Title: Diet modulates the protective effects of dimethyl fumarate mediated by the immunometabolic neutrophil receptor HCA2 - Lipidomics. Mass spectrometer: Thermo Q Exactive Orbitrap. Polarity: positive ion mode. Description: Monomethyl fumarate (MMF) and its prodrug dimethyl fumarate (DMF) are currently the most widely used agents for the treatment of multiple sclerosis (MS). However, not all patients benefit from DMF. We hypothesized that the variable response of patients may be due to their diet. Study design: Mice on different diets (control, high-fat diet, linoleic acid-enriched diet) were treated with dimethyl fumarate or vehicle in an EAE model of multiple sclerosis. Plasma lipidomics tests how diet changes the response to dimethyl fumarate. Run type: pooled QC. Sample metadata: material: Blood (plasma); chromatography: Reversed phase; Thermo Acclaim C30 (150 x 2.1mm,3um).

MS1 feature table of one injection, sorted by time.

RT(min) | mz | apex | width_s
17.01 | 672.627 | 7.6e5 | 9
17.01 | 650.645 | 4.7e5 | 11
17.04 | 675.554 | 5.9e5 | 11
17.04 | 734.630 | 3.0e5 | 12
17.06 | 894.695 | 9.1e5 | 15
17.06 | 739.586 | 3.9e5 | 13
17.09 | 765.602 | 3.6e5 | 11
17.09 | 760.646 | 2.8e5 | 9
17.09 | 1000.776 | 2.5e5 | 9
17.11 | 789.601 | 9.2e5 | 9
17.11 | 784.647 | 6.8e5 | 9
17.11 | 805.577 | 1.5e5 | 9
17.16 | 646.613 | 8.5e5 | 9
17.16 | 624.631 | 5.0e5 | 9
17.16 | 891.706 | 2.4e5 | 28
17.16 | 606.620 | 1.3e5 | 9
17.19 | 1055.301 | 1.8e5 | 10
17.19 | 684.629 | 1.7e5 | 10
17.19 | 1054.301 | 1.6e5 | 10
17.26 | 915.707 | 6.5e5 | 12
17.28 | 870.697 | 1.3e6 | 18
17.28 | 769.612 | 7.6e5 | 9
17.28 | 747.630 | 6.7e5 | 9
17.28 | 910.752 | 3.7e5 | 12
17.28 | 785.588 | 2.0e5 | 11
17.28 | 477.337 | 1.3e5 | 9
17.28 | 485.400 | 1.1e5 | 9
17.33 | 690.638 | 1.8e6 | 10
17.33 | 668.656 | 1.2e6 | 10
17.33 | 650.646 | 1.7e5 | 11
17.33 | 892.677 | 1.3e5 | 15
17.36 | 872.703 | 2.1e5 | 18
17.39 | 658.612 | 4.4e6 | 9
17.39 | 618.619 | 1.6e6 | 11
17.39 | 636.630 | 8.0e5 | 9
17.39 | 600.609 | 1.8e5 | 9
17.39 | 674.586 | 1.3e5 | 9
17.39 | 1294.234 | 1.1e5 | 7
17.42 | 867.705 | 1.2e5 | 17
17.47 | 917.720 | 4.9e5 | 20
17.49 | 765.601 | 1.3e6 | 11
17.49 | 912.765 | 3.3e5 | 20
17.49 | 781.577 | 1.8e5 | 6
17.49 | 316.188 | 1.4e5 | 71
17.52 | 851.698 | 3.2e5 | 18
17.54 | 760.644 | 8.7e5 | 13
17.54 | 848.693 | 3.0e5 | 10
17.54 | 791.616 | 1.3e5 | 7
17.59 | 829.715 | 1.9e6 | 16
17.59 | 747.524 | 7.4e5 | 11
17.59 | 1029.503 | 4.7e5 | 11
17.59 | 913.770 | 2.7e5 | 16
17.59 | 498.901 | 2.4e5 | 185
17.59 | 1176.853 | 2.3e5 | 13
17.59 | 566.889 | 1.9e5 | 101
17.59 | 858.691 | 1.9e5 | 12
17.59 | 716.879 | 1.8e5 | 101
17.59 | 1080.849 | 1.8e5 | 11
17.61 | 1372.119 | 2.2e6 | 8
17.61 | 757.554 | 2.0e6 | 11
17.61 | 919.733 | 1.6e6 | 15
17.61 | 725.638 | 1.1e6 | 11
17.61 | 726.633 | 1.1e6 | 11
17.61 | 879.742 | 9.4e5 | 13
17.61 | 853.726 | 9.0e5 | 13
17.61 | 893.528 | 8.1e5 | 9
17.61 | 961.517 | 7.7e5 | 11
17.61 | 914.779 | 6.9e5 | 13
17.61 | 774.543 | 4.8e5 | 9
17.61 | 1357.320 | 4.5e5 | 8
17.61 | 856.713 | 4.0e5 | 20
17.61 | 1314.133 | 3.7e5 | 8
17.61 | 963.760 | 3.0e5 | 9
17.61 | 951.487 | 2.9e5 | 9
17.61 | 883.499 | 2.8e5 | 9
17.61 | 907.544 | 2.8e5 | 9
17.61 | 339.032 | 2.5e5 | 8
17.61 | 597.486 | 2.3e5 | 11
17.61 | 740.673 | 2.2e5 | 9
17.61 | 339.283 | 2.0e5 | 8
17.61 | 647.557 | 1.8e5 | 14
17.61 | 603.533 | 1.7e5 | 14
17.61 | 789.620 | 1.7e5 | 47
17.61 | 608.874 | 1.5e5 | 11
17.61 | 896.705 | 1.3e5 | 14
17.61 | 624.845 | 1.3e5 | 16
17.64 | 893.718 | 1.3e6 | 15
17.64 | 825.540 | 5.5e5 | 9
17.64 | 888.764 | 5.3e5 | 13
17.64 | 975.533 | 3.6e5 | 8
17.64 | 1272.125 | 3.5e5 | 15
17.64 | 891.702 | 3.3e5 | 11
17.64 | 698.626 | 3.2e5 | 9
17.64 | 1097.492 | 3.0e5 | 11
17.64 | 690.520 | 2.9e5 | 11
17.64 | 886.746 | 2.7e5 | 13
17.64 | 1043.519 | 2.5e5 | 14
17.64 | 812.612 | 2.3e5 | 13
17.64 | 771.568 | 2.1e5 | 9
17.64 | 962.754 | 1.8e5 | 13
17.64 | 599.503 | 1.4e5 | 20
17.64 | 282.278 | 1.1e5 | 9
17.67 | 493.424 | 4.6e6 | 10
17.67 | 994.328 | 1.5e6 | 8
17.67 | 1377.206 | 9.9e5 | 7
17.67 | 634.647 | 5.0e5 | 11
17.67 | 1398.134 | 4.0e5 | 8
17.67 | 1298.139 | 2.8e5 | 12
17.67 | 1352.014 | 2.2e5 | 15
17.67 | 989.774 | 1.8e5 | 14
17.67 | 988.771 | 1.7e5 | 13
17.69 | 495.440 | 4.5e6 | 8
17.69 | 521.455 | 3.1e6 | 8
17.69 | 731.556 | 1.3e6 | 11
17.69 | 411.346 | 1.2e6 | 8
17.69 | 1410.186 | 5.6e5 | 13
17.69 | 783.571 | 2.6e5 | 17
17.69 | 857.717 | 2.6e5 | 18
17.72 | 628.372 | 8.3e5 | 10
17.72 | 906.717 | 2.7e5 | 8
17.72 | 465.393 | 2.1e5 | 11
17.72 | 965.805 | 1.3e5 | 11
17.72 | 912.674 | 1.3e5 | 7
17.75 | 960.783 | 2.2e5 | 8
17.77 | 638.644 | 5.8e5 | 9
17.77 | 631.563 | 4.3e5 | 13
17.77 | 549.487 | 2.6e5 | 9
17.77 | 1129.315 | 2.6e5 | 10
17.77 | 608.632 | 2.5e5 | 8
17.77 | 630.615 | 1.4e5 | 6
17.77 | 1328.210 | 1.2e5 | 6
17.77 | 620.634 | 1.1e5 | 8
17.80 | 1408.178 | 9.2e5 | 15
17.80 | 660.626 | 7.8e5 | 9
17.80 | 1434.195 | 4.3e5 | 8
17.80 | 1128.315 | 2.2e5 | 8
17.80 | 817.629 | 1.2e5 | 8
17.83 | 519.440 | 3.9e6 | 10
17.83 | 605.547 | 6.4e5 | 12
17.83 | 523.472 | 3.1e5 | 9
17.83 | 777.672 | 1.2e5 | 10
17.83 | 945.563 | 1.1e5 | 9
17.85 | 757.574 | 1.7e6 | 10
17.85 | 1460.211 | 7.4e5 | 7
17.85 | 791.615 | 5.4e5 | 10
17.85 | 778.665 | 2.3e5 | 10
17.85 | 809.587 | 2.0e5 | 12
17.88 | 786.659 | 4.1e5 | 10
17.88 | 547.472 | 2.6e5 | 10
17.92 | 830.698 | 5.2e5 | 24
17.94 | 1391.239 | 6.6e5 | 9
17.94 | 1340.210 | 1.9e5 | 9
17.94 | 683.595 | 1.8e5 | 11
17.94 | 704.652 | 1.5e5 | 10
17.94 | 682.670 | 1.2e5 | 10
17.94 | 1365.223 | 1.2e5 | 6
17.97 | 650.645 | 3.0e6 | 9
17.97 | 1322.264 | 7.5e5 | 8
17.97 | 614.623 | 6.4e5 | 8
17.97 | 688.600 | 3.3e5 | 9
17.97 | 964.742 | 1.2e5 | 9
17.97 | 709.694 | 1.2e5 | 9
17.97 | 969.695 | 1.1e5 | 13
17.99 | 735.569 | 1.6e5 | 19
18.02 | 762.661 | 8.2e5 | 15
18.02 | 895.736 | 6.9e5 | 38
18.02 | 921.752 | 6.4e5 | 17
18.02 | 880.715 | 3.1e5 | 19
18.02 | 575.503 | 1.6e5 | 12
18.02 | 601.519 | 1.5e5 | 12
18.04 | 767.616 | 9.0e5 | 28
18.07 | 737.576 | 1.5e5 | 10
18.07 | 817.608 | 1.5e5 | 6
18.09 | 793.632 | 2.2e6 | 10
18.09 | 788.677 | 1.9e6 | 10
18.09 | 917.721 | 7.2e5 | 22
18.09 | 891.705 | 5.0e5 | 12
18.09 | 912.766 | 4.1e5 | 22
18.09 | 657.580 | 3.5e5 | 9
18.09 | 699.597 | 3.5e5 | 11
18.09 | 809.608 | 2.5e5 | 10
18.09 | 599.504 | 2.1e5 | 12
18.09 | 870.728 | 1.3e5 | 35
18.09 | 491.410 | 1.3e5 | 9
18.12 | 721.579 | 3.9e5 | 11
18.12 | 886.751 | 2.7e5 | 10
18.12 | 843.734 | 1.7e5 | 17
18.12 | 837.655 | 1.6e5 | 9
18.15 | 711.569 | 5.4e5 | 19
18.15 | 316.188 | 1.5e5 | 52
18.17 | 703.586 | 1.2e6 | 10
18.17 | 698.630 | 6.9e5 | 11
18.17 | 872.711 | 5.2e5 | 20
18.17 | 846.696 | 3.2e5 | 20
18.17 | 481.426 | 1.7e5 | 10
18.20 | 817.633 | 1.2e6 | 10
18.20 | 812.678 | 9.9e5 | 10
18.20 | 729.602 | 4.9e5 | 11
18.20 | 724.646 | 3.2e5 | 11
18.20 | 833.609 | 1.7e5 | 10
